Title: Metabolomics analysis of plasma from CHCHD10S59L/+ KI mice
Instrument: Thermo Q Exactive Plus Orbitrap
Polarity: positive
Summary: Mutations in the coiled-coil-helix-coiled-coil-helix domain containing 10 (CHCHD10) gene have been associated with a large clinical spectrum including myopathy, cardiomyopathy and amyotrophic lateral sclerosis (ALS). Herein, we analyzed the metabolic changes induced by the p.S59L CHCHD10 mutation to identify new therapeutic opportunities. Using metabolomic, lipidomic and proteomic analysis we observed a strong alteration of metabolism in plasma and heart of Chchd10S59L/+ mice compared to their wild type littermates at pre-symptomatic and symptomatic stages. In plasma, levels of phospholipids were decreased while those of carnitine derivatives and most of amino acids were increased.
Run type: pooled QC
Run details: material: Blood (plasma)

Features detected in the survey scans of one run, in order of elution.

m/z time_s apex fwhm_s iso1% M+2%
230.151 795 4.3e5 5 - -
104.108 795 5.6e5 1 - -
112.076 798 5.2e5 16 - -
132.077 799 5.9e5 3 - -
204.124 799 4.1e5 1 - -
427.742 800 8.0e5 11 16 -
176.129 800 1.8e6 5 9 -
72.082 801 5.5e5 65 - -
455.756 801 4.4e5 12 29 -
93.045 802 4.5e5 3 11 -
413.745 803 1.0e6 4 - -
93.045 803 5.2e5 4 - -
114.092 803 5.2e5 32 - -
178.059 804 9.3e5 9 8 -
461.755 804 8.4e5 6 17 -
95.061 804 6.5e5 13 9 -
157.074 804 7.4e5 11 - -
274.140 804 6.4e5 12 - -
240.030 804 5.4e5 12 - -
414.247 804 5.2e5 4 28 -
83.061 804 1.8e6 22 - -
462.257 804 4.6e5 5 - -
61.041 805 6.5e5 6 - -
86.061 805 5.3e5 5 7 -
114.092 806 5.2e5 3 - -
162.113 806 1.9e6 2 8 -
104.108 806 1.9e6 3 5 -
114.067 806 9.4e5 9 - -
132.077 806 8.8e5 2 - -
204.124 806 7.8e5 2 12 -
144.102 806 5.5e5 3 10 -
370.164 806 6.9e5 6 19 -
93.045 807 4.5e5 5 - -
72.082 807 5.8e5 63 - -
448.748 808 5.2e5 8 - -
114.092 808 5.1e5 3 - -
70.066 810 6.5e5 1 - -
86.061 811 5.3e5 6 - -
61.041 811 7.0e5 5 - -
74.061 811 5.3e5 15 - -
